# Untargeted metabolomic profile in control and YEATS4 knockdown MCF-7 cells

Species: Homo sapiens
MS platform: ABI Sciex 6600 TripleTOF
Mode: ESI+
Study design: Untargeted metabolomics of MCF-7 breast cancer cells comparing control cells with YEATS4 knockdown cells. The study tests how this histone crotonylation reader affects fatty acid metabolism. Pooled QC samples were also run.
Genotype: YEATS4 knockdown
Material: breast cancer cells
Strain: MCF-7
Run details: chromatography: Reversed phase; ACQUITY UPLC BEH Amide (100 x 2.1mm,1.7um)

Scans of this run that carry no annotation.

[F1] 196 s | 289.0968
strong (>30%): 136.079
medium (5-30%): 44.009 45.002 50.974 55.083 59.062 85.035 95.063 98.978 100.965 101.121 110.002 112.992 114.042 119.051 121.076 121.929 135.019 146.920 204.865 228.910 270.916

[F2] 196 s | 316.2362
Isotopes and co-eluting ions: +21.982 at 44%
strong (>30%): 86.098 98.977 214.961 256.971
medium (5-30%): 100.861 132.101 134.062 136.075 137.063 141.074 154.950 156.086 156.945 157.146 172.947 211.957 216.958 255.945 256.127 257.981 274.937 282.114

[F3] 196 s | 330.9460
strong (>30%): 98.988
medium (5-30%): 59.064 80.970 104.995 125.043 128.852 130.072 138.937 145.085 149.032 150.037 153.094 154.932 157.076 159.104 214.961 228.901 270.927 271.099 272.013 278.223 312.941

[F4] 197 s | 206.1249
strong (>30%): 83.000 111.006 124.026
medium (5-30%): 64.927 74.023 80.036 86.016 88.021 89.886 97.888 100.020 101.011 102.039 103.049 105.955 112.078 113.905 132.051 133.083 134.103 160.063 161.075

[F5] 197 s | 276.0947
strong (>30%): 58.998 82.997 86.008 87.010 97.016 98.016 98.977 101.057 108.094 110.108 111.067 112.002 114.862 119.082 124.035 132.013 133.008 148.877 151.060 154.129 155.129 213.125

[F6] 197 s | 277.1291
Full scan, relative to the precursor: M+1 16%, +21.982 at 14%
strong (>30%): 76.042 84.047 98.980 120.085 134.012 154.124 157.046 185.052 186.096 243.051
medium (5-30%): 55.054 56.961 72.070 78.981 80.931 86.010 96.045 116.025 122.043 123.060 129.056 140.023

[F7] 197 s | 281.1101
strong (>30%): 136.065
medium (5-30%): 57.073 85.029 98.980 138.959 149.028 150.034 151.034 152.075 198.984 263.183 281.107
weak (<5%): 80.940 88.038 92.027 101.063 123.039 134.066 175.021 196.979 199.158 216.998

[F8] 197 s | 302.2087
strong (>30%): 85.031 145.053 162.077 202.116 260.967 302.205
medium (5-30%): 43.056 57.071 58.064 69.070 72.082 76.023 86.108 93.060 98.981 102.100 102.968 123.116 136.068 172.954 175.933 281.102

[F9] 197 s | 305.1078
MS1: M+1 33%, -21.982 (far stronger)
strong (>30%): 46.065 176.200 179.060 198.033 198.813 200.088 201.067 201.837 202.114 204.065 204.224 204.937 205.971 206.176 206.881 208.183 208.997 210.772 223.047 232.957 259.093 287.090

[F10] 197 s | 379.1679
strong (>30%): 84.054 136.066 148.907 192.905 193.188 229.203 243.097 244.095 245.095 247.004 248.083 248.278 249.133 250.093 251.134 251.856 262.052 268.106 273.234 358.806 368.931 371.931

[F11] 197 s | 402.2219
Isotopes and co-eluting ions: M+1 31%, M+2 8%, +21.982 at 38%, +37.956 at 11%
strong (>30%): 86.097 116.078
medium (5-30%): 60.082 61.013 70.068 98.066 104.053 119.841 146.068 174.067 229.167 241.148 256.974 257.977 258.307 265.120 266.096 269.860 271.935 273.044 274.877 318.836

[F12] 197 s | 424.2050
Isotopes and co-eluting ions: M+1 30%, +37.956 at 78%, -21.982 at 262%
strong (>30%): 116.074 217.773 327.153 424.208
medium (5-30%): 45.059 56.011 86.101 96.924 109.002 112.121 129.062 136.065 152.834 213.039 213.789 214.060 224.100 229.163 240.994 242.919 258.996 280.791

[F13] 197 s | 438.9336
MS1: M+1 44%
strong (>30%): 49.994 86.919 92.112 142.101 156.016 166.138 166.795 173.952 175.963 256.985 278.258 295.985 296.975 312.933 319.973 325.145 330.943 333.023 349.061 352.923 354.385 372.886

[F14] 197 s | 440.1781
strong (>30%): 256.969
medium (5-30%): 69.028 99.013 147.060 156.910 214.154 214.959 215.762 221.771 274.986 296.961 299.176 299.789 302.941 303.088 315.841 320.122 325.160 356.977 363.239 410.775 440.174

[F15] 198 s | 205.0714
strong (>30%): 85.013 102.041 116.021 159.058
medium (5-30%): 44.051 56.052 58.996 73.012 84.045 87.027 104.053 118.066 131.067 132.052 133.083 134.066 136.859 142.077 146.061 150.930 161.080 187.053

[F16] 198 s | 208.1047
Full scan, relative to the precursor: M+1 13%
strong (>30%): 192.147 193.151
medium (5-30%): 57.037 59.054 82.998 84.001 85.001 86.062 100.075 103.011 106.975 112.016 113.010 119.051 123.068 126.026 136.070 142.091 148.062 162.059 178.138 191.156

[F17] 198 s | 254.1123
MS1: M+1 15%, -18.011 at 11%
strong (>30%): 136.078
medium (5-30%): 91.058 119.051 123.048 165.060

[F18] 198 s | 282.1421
strong (>30%): 98.977 240.991
medium (5-30%): 136.080 211.140 223.986 254.123
weak (<5%): 54.990 82.036 82.949 87.048 89.060 91.053 109.993 123.040 137.083 151.027 159.041 165.064 168.017 181.945 189.091 196.943

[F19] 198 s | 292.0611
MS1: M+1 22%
strong (>30%): 57.079 59.046 98.977 111.125 151.054 174.019 180.015 188.946 190.923 191.086 193.941 195.850 196.029 197.006 199.097 201.045 202.020 204.041 204.202 223.991 249.739 282.206

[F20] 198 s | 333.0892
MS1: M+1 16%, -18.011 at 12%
strong (>30%): 59.062 98.984 174.032
medium (5-30%): 97.010 124.070 138.100 153.900 154.125 155.127 179.079 192.038 201.895 204.043 213.125 214.920 217.800 220.033 230.049 231.000 270.884 274.725 315.195

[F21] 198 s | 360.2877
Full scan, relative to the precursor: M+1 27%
strong (>30%): 85.027 214.963 283.191
medium (5-30%): 47.939 51.057 64.030 72.080 100.970 172.952 203.093 213.164 217.812 226.095 232.946 233.828 241.996 256.971 258.978 260.954 270.169 287.133 340.040

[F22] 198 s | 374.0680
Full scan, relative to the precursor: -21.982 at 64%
strong (>30%): 107.055 174.030 176.042 192.043 200.046 204.049 230.059 242.011 302.029
medium (5-30%): 98.984 114.072 135.876 148.841 194.168 197.127 198.027 203.056 203.852 204.803 206.861 214.957 233.195

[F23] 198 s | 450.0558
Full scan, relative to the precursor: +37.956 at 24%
strong (>30%): 243.097 372.899 377.178
medium (5-30%): 86.101 104.908 172.092 183.873 208.960 233.075 256.955 271.967 288.977 306.336 318.001 336.015 348.903 359.128 360.843 364.995 367.715 380.805 387.983

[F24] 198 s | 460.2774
strong (>30%): 59.059 119.089 185.211 199.950 216.954 256.992 260.972 271.328 292.848 293.958 294.329 295.019 295.121 296.956 297.232 299.699 307.734 309.297 337.085 345.026 346.265 395.027

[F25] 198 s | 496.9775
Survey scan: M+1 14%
strong (>30%): 50.910 256.976 312.933 325.051 338.986 414.967 491.532
medium (5-30%): 132.927 181.086 184.071 201.135 206.867 221.037 256.105 274.143 292.831 334.934 355.926 394.948 415.099 429.807 457.105

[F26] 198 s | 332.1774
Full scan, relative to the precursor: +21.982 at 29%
strong (>30%): 60.081 69.073 69.933 85.032 86.102 97.018 109.106 125.875 137.099 139.099 154.124 169.071 173.141 182.173 184.136 195.096 212.117 222.787 224.805 225.008 226.771 227.163

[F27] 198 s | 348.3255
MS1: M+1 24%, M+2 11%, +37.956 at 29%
strong (>30%): 46.942 72.083 98.991 109.106 111.037 127.077 128.060 136.065 137.039 156.035 173.130 208.258 210.024 214.961 229.093 232.102 253.133 253.805 282.289 291.081 294.175 312.300

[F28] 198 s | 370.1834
strong (>30%): 59.050 60.051 118.030 136.075 141.945 171.856 177.943 190.093 195.154 198.239 203.072 204.073 208.885 237.113 241.002 256.973 262.138 267.016 280.142 303.149 315.202 325.807

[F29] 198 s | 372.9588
strong (>30%): 53.046 67.888 100.933 123.063 128.990 129.892 132.982 136.065 154.933 208.865 209.068 214.961 239.954 247.809 253.062 256.971 267.113 270.920 272.909 279.162 312.923 313.192

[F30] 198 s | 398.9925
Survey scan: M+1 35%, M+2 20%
strong (>30%): 256.969
medium (5-30%): 72.084 82.950 86.110 101.067 136.065 144.108 149.027 155.029 157.811 161.132 166.934 167.947 180.980 221.183 279.098 285.906 331.038 338.989 340.935 357.965 374.097

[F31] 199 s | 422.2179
strong (>30%): 53.006 59.063 82.950 93.994 105.996 110.036 113.871 127.093 130.035 131.066 135.089 149.023 177.211 179.115 184.088 211.769 215.188 223.144 224.111 277.165 340.071 377.276

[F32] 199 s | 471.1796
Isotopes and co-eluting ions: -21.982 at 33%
strong (>30%): 62.011 102.902 104.977 110.096 166.987 172.096 172.790 183.083 195.828 198.063 226.057 226.158 229.110 244.159 252.769 258.027 279.697 283.116 291.249 312.993 380.347 411.071

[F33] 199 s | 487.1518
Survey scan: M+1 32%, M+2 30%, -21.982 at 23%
strong (>30%): 42.001 72.952 103.139 129.948 151.092 154.815 159.859 165.049 180.211 184.088 215.242 217.916 230.759 231.020 240.224 253.071 256.737 262.099 262.823 262.974 429.023 471.174

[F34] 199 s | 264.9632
strong (>30%): 136.066
medium (5-30%): 82.032 112.042 148.067 178.078 217.089

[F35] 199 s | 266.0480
strong (>30%): 136.065 137.070
medium (5-30%): 82.030 148.069 150.065 178.082 179.083 218.092
weak (<5%): 83.037

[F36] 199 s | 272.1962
strong (>30%): 85.031
medium (5-30%): 53.000 55.058 57.034 59.051 60.082 75.025 78.971 83.089 95.065 98.984 107.085 109.105 111.086 113.046 129.059 136.071 137.067 140.084 141.067 148.062 168.016

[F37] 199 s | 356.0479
strong (>30%): 98.978 256.973
medium (5-30%): 82.103 85.027 88.051 97.090 98.075 103.913 108.943 116.859 136.066 156.202 165.957 166.089 180.004 191.110 198.978 200.873 210.966 213.967 214.959 296.961

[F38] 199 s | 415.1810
strong (>30%): 256.973 325.059
medium (5-30%): 54.006 70.065 208.177 214.961 265.120 283.142 286.046 303.075 415.179

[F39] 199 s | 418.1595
strong (>30%): 107.049 150.063 166.097 256.967 325.061
medium (5-30%): 120.082 124.077 131.146 179.864 218.954 222.049 242.125 247.159 249.275 269.013 283.142 286.053 289.032 316.924 317.933 323.824 344.202

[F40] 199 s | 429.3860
strong (>30%): 42.975 83.945 89.871 102.105 107.050 110.068 117.992 132.913 150.054 152.141 238.198 272.951 290.106 296.888 300.354 316.126 324.287 341.044 348.127 352.300 352.847 353.026

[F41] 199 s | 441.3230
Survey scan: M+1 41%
strong (>30%): 70.981 73.107 81.061 115.147 130.070 143.003 150.921 185.175 193.147 211.164 213.170 231.148 236.026 241.834 245.214 256.971 282.350 320.119 325.728 326.259 328.983 336.012

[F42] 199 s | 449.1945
strong (>30%): 59.063 74.103 81.882 89.004 90.051 95.955 138.824 139.918 155.996 162.173 176.223 184.075 232.933 237.834 266.142 293.127 301.763 303.085 306.779 322.808 328.244 330.915

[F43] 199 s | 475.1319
strong (>30%): 256.976 341.075 355.086 385.076 414.958
medium (5-30%): 54.055 97.082 116.013 138.039 139.098 140.147 141.844 151.115 167.087 195.005 213.770 221.972 224.264 229.067 235.098 235.754 250.882

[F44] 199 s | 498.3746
strong (>30%): 40.950 50.946 69.906 87.039 104.106 122.010 133.994 166.187 176.111 185.083 190.855 230.032 256.971 273.048 320.690 346.770 356.048 374.891 382.293 385.018 408.073 413.931

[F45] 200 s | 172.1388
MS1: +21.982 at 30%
strong (>30%): 43.992 58.068 60.085 67.060 70.030 72.078 89.912 98.980 102.060 116.027 116.897 117.156 118.069 119.151 120.954 121.130 127.033 132.062 145.088 146.138 155.073 166.951

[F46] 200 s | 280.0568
strong (>30%): 149.025 150.029
medium (5-30%): 57.072 58.076 101.060 154.061 198.047 201.053 202.058 262.186

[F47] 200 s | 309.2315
strong (>30%): 120.082
medium (5-30%): 42.034 59.061 60.043 102.057 103.058 130.056 136.066 144.084 166.089 183.005 189.110 207.120 227.021 250.117

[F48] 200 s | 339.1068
strong (>30%): 98.977 256.976
medium (5-30%): 214.964 274.986

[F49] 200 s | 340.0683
strong (>30%): 120.085 166.091
medium (5-30%): 46.065 102.059 256.971
weak (<5%): 60.044 98.979 130.053 257.982

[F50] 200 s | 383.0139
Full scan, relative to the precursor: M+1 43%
strong (>30%): 46.068 120.085 166.097 180.984 241.000 257.984 278.932 347.951
medium (5-30%): 52.046 69.021 107.911 111.057 130.048 136.068 160.161 162.189 186.875 203.117 204.009 218.097 218.932 241.251

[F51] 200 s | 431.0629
strong (>30%): 136.063 341.036
medium (5-30%): 115.943 118.098 119.040 123.082 137.072 148.158 149.136 157.049 181.985 186.831 193.963 198.055 214.955 219.142 268.979 302.054 312.929 330.944 345.745 401.063

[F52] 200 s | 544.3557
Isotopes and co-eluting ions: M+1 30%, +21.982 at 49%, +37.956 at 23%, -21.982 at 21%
strong (>30%): 72.084 118.008 159.064 286.189 296.172 314.188
medium (5-30%): 134.925 136.066 174.932 181.076 208.826 215.083 216.100 220.227 230.081 242.160 247.190 252.026 258.210 263.028 276.830 295.261

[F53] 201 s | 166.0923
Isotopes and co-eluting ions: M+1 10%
strong (>30%): 84.000 112.007 120.082
medium (5-30%): 40.010 79.058 83.000 101.012 102.010 103.058 111.008 121.093 125.033 140.014

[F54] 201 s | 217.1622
strong (>30%): 72.083
medium (5-30%): 55.055 57.060 74.932 82.033 98.977

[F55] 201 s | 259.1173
strong (>30%): 98.977
medium (5-30%): 54.986 72.082 99.981 100.975 103.025 107.053 110.062 116.929 120.058 126.031 130.040 130.173 140.076 141.047 154.927 158.016 165.887 176.114 213.244 240.991 245.910

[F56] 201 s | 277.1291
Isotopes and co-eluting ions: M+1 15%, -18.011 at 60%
strong (>30%): 76.041 91.062 98.979 112.025 120.082 130.065 157.051
medium (5-30%): 43.942 84.047 123.045 127.987 138.993 144.084 162.102 172.089 185.048 189.098 205.918 232.149 246.755 260.069 275.240

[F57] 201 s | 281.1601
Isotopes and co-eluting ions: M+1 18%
strong (>30%): 136.080
medium (5-30%): 70.068 72.085 80.946 91.055 98.063 98.986 101.061 103.095 119.051 121.113 148.069 149.028 150.042 151.041 152.077 154.945 163.100 176.066 178.074 194.927 198.984

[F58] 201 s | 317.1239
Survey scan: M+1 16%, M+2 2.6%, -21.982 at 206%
strong (>30%): 98.976 120.082 147.082 170.048
medium (5-30%): 60.044 84.045 102.056 119.091 131.048 142.066 166.093 172.906 188.076 190.917 214.966 234.928 256.971 257.120 299.118

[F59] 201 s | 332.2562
strong (>30%): 85.031
medium (5-30%): 60.085 69.071 144.110 145.054 153.131 159.035 212.117 232.927 332.254

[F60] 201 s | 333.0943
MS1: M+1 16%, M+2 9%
strong (>30%): 85.031
medium (5-30%): 59.061 67.057 80.061 81.071 86.036 98.976 145.051 154.127 154.941 158.089 159.033 185.058 187.136 188.045 198.966 200.048 204.039 230.019 231.877 240.065 259.082
